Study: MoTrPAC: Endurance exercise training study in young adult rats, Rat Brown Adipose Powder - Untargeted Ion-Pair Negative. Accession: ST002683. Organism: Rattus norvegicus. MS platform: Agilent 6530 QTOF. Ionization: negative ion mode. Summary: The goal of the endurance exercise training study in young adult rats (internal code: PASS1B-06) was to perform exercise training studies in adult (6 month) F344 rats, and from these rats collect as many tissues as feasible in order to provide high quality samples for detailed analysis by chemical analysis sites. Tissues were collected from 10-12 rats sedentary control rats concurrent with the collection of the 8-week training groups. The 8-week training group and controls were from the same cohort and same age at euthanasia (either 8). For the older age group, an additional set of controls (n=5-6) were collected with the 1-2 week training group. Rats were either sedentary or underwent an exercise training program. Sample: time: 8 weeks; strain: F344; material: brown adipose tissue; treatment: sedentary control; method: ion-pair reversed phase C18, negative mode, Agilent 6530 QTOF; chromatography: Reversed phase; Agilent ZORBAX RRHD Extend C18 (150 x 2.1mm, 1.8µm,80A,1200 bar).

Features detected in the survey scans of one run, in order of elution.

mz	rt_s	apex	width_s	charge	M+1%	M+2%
523.013	807	4.5e3	57	-	-	-
591.019	807	4.2e3	26	-	-	-
491.005	807	4.1e3	26	-	-	-
939.169	807	3.2e3	4	-	-	-
487.007	807	3.2e3	13	-	-	-
481.009	807	3.0e3	29	-	-	-
600.023	807	2.9e3	35	-	-	-
714.046	807	2.5e3	20	-	-	-
1109.125	807	2.5e3	4	-	-	-
863.063	807	2.4e3	24	-	-	-
604.030	807	2.2e3	17	-	-	-
435.005	807	2.1e3	14	-	-	-
576.032	807	2.1e3	47	-	-	-
599.262	808	1.0e4	5	1	35	-
619.026	808	6.9e3	45	-	-	-
633.032	808	6.7e3	38	1	46	67
684.240	808	5.7e3	6	-	-	-
629.032	808	5.4e3	43	1	58	100
725.040	808	5.2e3	49	-	-	-
697.039	808	5.1e3	53	1	54	88
607.031	808	4.8e3	37	-	-	-
747.043	808	4.5e3	54	-	-	-
753.045	808	4.4e3	47	-	-	-
749.048	808	4.4e3	45	-	-	-
777.044	808	4.2e3	30	-	-	-
803.048	808	3.8e3	53	-	-	-
797.050	808	3.7e3	42	-	-	-
854.194	808	3.6e3	5	-	-	-
626.037	808	3.6e3	14	-	-	-
819.050	808	3.3e3	45	-	-	-
680.038	808	3.2e3	12	-	-	-
835.050	808	3.2e3	44	-	-	-
638.032	808	2.9e3	24	-	-	-
843.055	808	2.8e3	51	-	-	-
479.016	808	2.8e3	47	-	-	-
668.038	808	2.5e3	42	-	-	-
865.057	808	2.5e3	21	-	-	-
1024.149	808	2.2e3	5	-	-	-
585.328	808	2.2e3	6	-	-	-
861.062	808	2.1e3	49	-	-	-
892.212	809	7.2e3	7	1	33	-
683.035	809	5.8e3	54	-	-	-
713.033	809	5.3e3	49	1	51	-
669.037	809	5.2e3	33	1	58	92
729.043	809	4.8e3	43	-	-	-
555.353	809	4.8e3	5	1	34	-
809.049	809	3.4e3	37	-	-	-
692.045	809	3.2e3	26	-	-	-
598.034	809	3.2e3	25	-	-	-
674.046	809	3.1e3	37	-	-	-
716.042	809	3.0e3	34	-	-	-
475.003	809	3.0e3	28	-	-	-
837.051	809	2.9e3	36	1	61	-
760.047	809	2.8e3	40	-	-	-
451.007	809	2.8e3	21	-	-	-
855.055	809	2.3e3	51	-	-	-
552.016	809	2.2e3	19	-	-	-
437.001	809	2.1e3	15	-	-	-
316.921	810	9.6e3	52	-	-	-
637.021	810	6.0e3	26	-	-	-
677.035	810	5.8e3	41	-	-	-
733.039	810	5.7e3	48	1	49	-
689.038	810	5.5e3	54	-	-	-
657.037	810	5.4e3	40	-	-	-
595.028	810	5.1e3	61	-	-	-
649.026	810	4.9e3	26	-	-	-
785.045	810	4.7e3	31	-	-	-
765.047	810	4.6e3	42	1	60	-
757.043	810	4.5e3	51	-	-	-
783.054	810	4.4e3	27	-	-	-
807.050	810	3.9e3	44	-	-	-
630.034	810	3.7e3	39	-	-	-
869.059	810	3.6e3	30	-	-	-
825.053	810	3.2e3	56	-	-	-
509.013	810	3.1e3	18	-	-	-
845.056	810	2.7e3	30	1	56	99
584.030	810	2.7e3	8	-	-	-
851.054	810	2.5e3	33	-	-	-
806.059	810	2.5e3	25	-	-	-
828.064	810	2.1e3	22	-	-	-
727.034	811	6.4e3	50	-	-	-
693.037	811	6.1e3	43	1	53	98
599.025	811	5.2e3	52	-	-	-
675.036	811	5.1e3	43	-	-	-
655.027	811	4.9e3	34	-	-	-
731.033	811	4.4e3	26	-	-	-
773.046	811	4.4e3	53	-	-	-
799.051	811	3.6e3	52	1	66	93
829.055	811	3.4e3	46	-	-	-
525.018	811	3.3e3	34	-	-	-
620.034	811	3.2e3	47	-	-	-
813.054	811	3.0e3	31	1	69	-
752.055	811	2.7e3	19	-	-	-
772.052	811	2.7e3	45	-	-	-
700.043	811	2.7e3	32	-	-	-
640.041	811	2.4e3	46	-	-	-
433.006	811	2.4e3	13	-	-	-
489.006	811	2.4e3	23	-	-	-
707.037	812	5.5e3	53	-	-	-
745.037	812	5.1e3	20	1	55	-
775.043	812	4.6e3	27	-	-	-
779.047	812	4.1e3	51	-	-	-
529.010	812	3.5e3	10	-	-	-
589.021	812	3.3e3	20	-	-	-
557.017	812	3.1e3	22	-	-	-
821.052	812	3.0e3	29	-	-	-
867.057	812	2.6e3	17	-	-	-
778.053	812	2.6e3	53	-	-	-
768.053	812	2.6e3	34	-	-	-
550.021	812	2.2e3	56	-	-	-
794.052	812	2.2e3	53	-	-	-
871.055	812	2.2e3	10	-	-	-
810.058	812	2.1e3	24	-	-	-
659.035	813	5.5e3	60	1	52	100
641.026	813	4.6e3	24	-	-	-
755.054	813	4.3e3	9	-	-	-
769.047	813	4.2e3	53	-	-	-
551.017	813	4.2e3	10	-	-	-
823.051	813	3.3e3	44	1	55	-
521.011	813	3.2e3	20	-	-	-
652.034	813	3.2e3	47	-	-	-
656.040	813	3.1e3	32	-	-	-
718.044	813	3.1e3	33	-	-	-
678.044	813	3.1e3	19	-	-	-
549.279	813	3.0e3	4	-	-	-
706.051	813	3.0e3	10	-	-	-
608.035	813	2.8e3	18	-	-	-
634.257	813	2.7e3	5	-	-	-
430.997	813	2.3e3	9	-	-	-
873.063	813	2.3e3	9	-	-	-
798.045	813	2.3e3	8	-	-	-
857.064	813	2.2e3	18	-	-	-
796.056	813	2.2e3	36	-	-	-
622.031	813	2.2e3	16	-	-	-
665.036	814	6.1e3	43	-	-	-
711.038	814	5.4e3	49	1	59	-
701.036	814	5.3e3	49	-	-	-
737.044	814	4.6e3	52	1	71	101
685.039	814	4.5e3	24	-	-	-
664.032	814	3.7e3	20	-	-	-
763.043	814	3.7e3	51	-	-	-
817.053	814	3.4e3	51	-	-	-
728.047	814	3.1e3	29	-	-	-
774.051	814	2.6e3	52	-	-	-
457.003	814	2.5e3	17	-	-	-
839.055	814	2.5e3	12	-	-	-
453.002	814	2.4e3	18	-	-	-
709.037	815	5.4e3	60	-	-	-
663.030	815	5.3e3	44	-	-	-
687.035	815	5.0e3	63	1	59	-
691.036	815	4.6e3	22	-	-	-
751.043	815	4.6e3	54	-	-	-
642.039	815	3.7e3	17	-	-	-
646.033	815	3.5e3	38	-	-	-
648.029	815	3.3e3	29	-	-	-
618.024	815	3.2e3	16	-	-	-
704.059	815	3.1e3	5	-	-	-
499.009	815	3.1e3	23	-	-	-
720.042	815	3.0e3	33	-	-	-
471.009	815	3.0e3	18	-	-	-
827.056	815	3.0e3	31	-	-	-
650.030	815	2.9e3	22	-	-	-
754.053	815	2.8e3	35	-	-	-
654.042	815	2.8e3	43	-	-	-
636.033	815	2.3e3	8	-	-	-
532.112	816	9.4e3	5	1	27	-
617.088	816	8.2e3	4	1	26	-
787.048	816	7.3e3	15	1	38	60
702.062	816	6.4e3	4	-	-	-
669.026	816	5.4e3	29	-	-	-
681.031	816	5.3e3	25	1	57	-
728.041	816	3.4e3	43	-	-	-
724.046	816	3.1e3	14	-	-	-
690.044	816	3.1e3	38	-	-	-
957.004	816	3.1e3	4	-	-	-
680.047	816	2.9e3	9	-	-	-
762.053	816	2.9e3	30	-	-	-
732.050	816	2.8e3	29	-	-	-
672.042	816	2.8e3	43	-	-	-
770.052	816	2.5e3	40	-	-	-
441.000	816	2.2e3	13	-	-	-
781.055	817	3.7e3	8	1	62	-
616.026	817	3.4e3	17	-	-	-
748.049	817	3.3e3	35	-	-	-
722.046	817	3.2e3	33	-	-	-
758.046	817	3.1e3	43	-	-	-
612.028	817	2.8e3	12	-	-	-
606.026	817	2.7e3	19	-	-	-
511.008	817	2.7e3	17	-	-	-
762.044	817	2.6e3	7	-	-	-
493.006	817	2.5e3	20	-	-	-
780.052	817	2.5e3	29	-	-	-
700.039	817	2.5e3	9	-	-	-
676.042	818	3.7e3	44	-	-	-
742.046	818	3.4e3	39	-	-	-
793.056	818	3.2e3	15	-	-	-
680.033	818	3.2e3	16	-	-	-
776.051	818	3.1e3	15	-	-	-
563.015	818	3.1e3	17	-	-	-
684.040	818	2.8e3	19	-	-	-
664.354	818	2.7e3	6	-	-	-
750.049	818	2.7e3	41	-	-	-
851.073	818	2.3e3	9	-	-	-
610.028	818	2.2e3	19	-	-	-
578.024	818	2.1e3	12	-	-	-
509.005	818	2.1e3	14	-	-	-
868.064	819	4.8e3	63	-	-	-
692.040	819	2.8e3	4	-	-	-
802.052	819	2.6e3	6	-	-	-
716.051	819	2.3e3	9	-	-	-
467.003	819	2.3e3	11	-	-	-
996.741	820	9.1e3	46	-	-	-
473.267	820	5.7e3	6	-	-	-
685.026	820	3.1e3	21	-	-	-
706.043	820	2.9e3	42	-	-	-
686.041	820	2.8e3	10	-	-	-
841.051	820	2.5e3	18	-	-	-
636.023	820	2.4e3	13	-	-	-
362.158	821	9.1e3	5	-	-	-
663.025	821	4.1e3	16	-	-	-
430.291	821	3.4e3	7	-	-	-
541.003	821	3.2e3	17	-	-	-
798.054	821	2.8e3	33	-	-	-
1081.718	822	8.2e3	51	-	-	-
359.184	822	4.7e3	5	-	-	-
708.045	822	3.3e3	34	-	-	-
783.065	822	3.2e3	16	-	-	-
730.045	822	3.1e3	39	-	-	-
692.044	822	2.8e3	5	-	-	-
766.060	822	2.7e3	17	-	-	-
1166.696	823	6.6e3	52	-	-	-
703.033	823	3.8e3	17	-	-	-
736.052	823	3.0e3	26	-	-	-
808.055	823	2.3e3	47	-	-	-
804.056	823	2.3e3	36	-	-	-
642.035	823	2.1e3	24	-	-	-
822.057	823	2.1e3	26	-	-	-
826.044	824	2.7e3	26	-	-	-
500.250	824	2.3e3	4	-	-	-
537.343	825	1.1e4	5	1	41	-
603.013	825	3.0e3	18	-	-	-
792.054	825	2.4e3	47	-	-	-
816.057	825	2.2e3	52	-	-	-
795.055	825	2.1e3	8	-	-	-
708.048	826	3.0e3	11	-	-	-
784.055	826	2.6e3	33	-	-	-
535.004	826	2.3e3	14	-	-	-
835.054	826	2.3e3	22	-	-	-
746.049	826	2.3e3	6	-	-	-
545.016	826	2.1e3	6	-	-	-
658.046	826	2.1e3	8	-	-	-
838.543	827	8.2e3	5	1	50	-
231.943	827	7.7e3	90	-	-	-
525.342	827	5.2e3	6	-	-	-
515.314	827	5.0e3	4	-	-	-
796.495	827	4.9e3	5	1	60	-
621.360	827	4.0e3	4	-	-	-
782.480	827	3.3e3	5	1	61	-
675.028	827	2.9e3	12	-	-	-
646.027	827	2.9e3	18	-	-	-
445.302	827	2.9e3	6	-	-	-
555.252	827	2.6e3	4	-	-	-
141.017	828	4.3e3	7	-	-	-
667.017	828	3.0e3	14	-	-	-
797.046	828	2.6e3	16	-	-	-
712.412	828	2.5e3	8	-	-	-
702.034	828	2.3e3	12	-	-	-
323.187	829	4.7e3	5	-	-	-
682.025	829	2.6e3	11	-	-	-
786.055	829	2.4e3	18	-	-	-
539.006	829	2.2e3	13	-	-	-
964.269	830	4.5e3	6	-	-	-
681.023	830	2.9e3	17	-	-	-
742.051	830	2.9e3	12	-	-	-
583.013	830	2.4e3	14	-	-	-
558.327	830	2.2e3	4	-	-	-
688.032	830	2.2e3	16	-	-	-
988.268	831	3.0e3	7	1	45	-
498.291	832	5.1e3	6	-	-	-
762.050	832	2.6e3	9	-	-	-
467.286	832	2.4e3	25	-	-	-
746.041	832	2.3e3	11	-	-	-
352.246	832	2.2e3	64	-	-	-
514.361	833	3.3e3	4	-	-	-
745.031	833	2.5e3	10	-	-	-
814.055	833	2.2e3	23	-	-	-
692.045	833	2.1e3	7	-	-	-
475.285	835	9.5e3	5	1	33	-
679.022	835	3.0e3	12	-	-	-
538.282	835	2.7e3	5	-	-	-
655.011	835	2.4e3	10	-	-	-
391.289	835	2.4e3	30	-	-	-
694.030	835	2.1e3	11	-	-	-
589.015	835	2.1e3	14	-	-	-
426.261	836	3.3e3	5	-	-	-
413.197	836	2.5e3	7	-	-	-
985.018	836	2.3e3	11	-	-	-
730.035	836	2.2e3	6	-	-	-
562.279	837	3.9e3	5	-	-	-
660.194	838	2.1e3	5	-	-	-
473.219	839	1.0e4	16	1	34	-
468.259	839	6.0e3	7	-	-	-
546.269	839	2.5e3	4	-	-	-
920.242	840	4.7e3	7	1	44	-
1123.006	840	3.9e3	37	-	-	-
280.159	840	3.1e3	83	-	-	-
404.277	840	2.7e3	4	-	-	-
1085.060	840	2.2e3	12	-	-	-
1035.048	840	2.1e3	19	-	-	-
1038.021	841	4.3e3	44	-	-	-
401.338	841	4.1e3	5	-	-	-
1119.055	841	2.4e3	12	-	-	-
1061.046	841	2.4e3	12	-	-	-
1187.064	841	2.3e3	11	-	-	-
494.294	841	2.2e3	14	-	-	-
996.740	842	1.0e4	17	-	-	-
471.263	842	6.3e3	19	-	-	-
472.260	842	2.9e3	12	-	-	-
1147.058	842	2.8e3	11	-	-	-
1137.057	842	2.3e3	10	-	-	-
1087.055	842	2.3e3	10	-	-	-
1107.051	842	2.3e3	11	-	-	-
484.276	843	3.3e3	19	1	42	-
1079.051	843	2.4e3	13	-	-	-
1133.051	843	2.4e3	15	-	-	-
1057.046	843	2.3e3	13	-	-	-
1089.051	843	2.3e3	10	-	-	-
1167.063	843	2.2e3	13	-	-	-
1065.047	843	2.2e3	16	-	-	-
1081.045	843	2.2e3	11	-	-	-
1141.056	843	2.2e3	16	-	-	-
1071.051	843	2.2e3	13	1	81	-
1091.051	843	2.1e3	17	-	-	-
1166.695	844	7.5e3	16	-	-	-
644.964	844	3.8e3	4	-	-	-
1113.048	844	2.6e3	13	-	-	-
1173.062	844	2.5e3	12	-	-	-
1181.058	844	2.4e3	13	-	-	-
1111.045	844	2.4e3	9	-	-	-
1145.062	844	2.4e3	15	1	67	-
1105.045	844	2.4e3	16	-	-	-
498.171	844	2.3e3	4	-	-	-
1101.054	844	2.2e3	14	1	64	-
1063.045	844	2.2e3	13	-	-	-
1093.056	844	2.1e3	16	-	-	-
1153.056	845	2.5e3	13	-	-	-
1161.016	847	2.7e3	5	-	-	-
1143.014	847	2.5e3	4	-	-	-
868.026	848	5.1e3	18	-	-	-
1153.010	848	3.4e3	4	-	-	-
494.280	848	3.2e3	6	-	-	-
1101.013	848	2.9e3	5	-	-	-
1157.013	848	2.9e3	11	-	-	-
295.126	848	2.4e3	14	-	-	-
1155.003	849	3.2e3	30	-	-	-
1163.016	849	3.1e3	6	-	-	-
534.243	849	2.7e3	6	-	-	-
115.917	849	2.5e3	41	-	-	-
1015.004	849	2.3e3	6	-	-	-
1018.999	849	2.3e3	8	-	-	-
984.981	849	2.2e3	42	-	-	-
1017.004	849	2.1e3	9	-	-	-
1171.003	850	3.3e3	21	-	-	-
1146.997	850	3.1e3	30	-	-	-
1149.003	850	3.1e3	29	-	-	-
1030.994	850	2.7e3	20	-	-	-
1067.000	850	2.7e3	23	-	-	-
1035.002	850	2.5e3	9	-	-	-
978.989	850	2.1e3	17	-	-	-
1165.003	851	3.5e3	15	-	-	-
1167.004	851	3.0e3	24	-	-	-
467.266	851	2.7e3	11	-	-	-
1054.997	851	2.5e3	28	1	104	-
1039.192	851	2.1e3	17	-	-	-
471.243	852	5.9e3	13	-	-	-
1102.999	852	3.5e3	27	-	-	-
1016.253	852	3.2e3	6	1	52	-
1159.007	852	3.2e3	11	-	-	-
1052.996	852	3.0e3	25	-	-	-
1197.001	852	3.0e3	31	-	-	-
1141.000	852	3.0e3	27	-	-	-
1068.999	852	2.9e3	25	-	-	-
1040.993	852	2.8e3	25	-	-	-
996.989	852	2.6e3	31	-	-	-
1076.995	852	2.5e3	32	-	-	-
970.990	852	2.3e3	15	-	-	-
1059.009	852	2.2e3	7	-	-	-
1086.006	853	2.8e3	10	-	-	-
1090.997	853	2.7e3	19	-	-	-
1014.994	853	2.5e3	27	-	-	-
100.930	853	2.3e3	15	-	-	-
1102.017	853	2.3e3	7	-	-	-
1002.996	853	2.3e3	26	-	-	-
1006.989	853	2.2e3	25	-	-	-
986.997	853	2.1e3	29	-	-	-
996.697	854	1.1e4	13	-	-	-
1166.644	854	8.5e3	13	-	-	-
283.125	854	6.0e3	7	-	-	-
586.253	854	4.8e3	4	1	31	-
1124.997	854	3.6e3	25	-	-	-
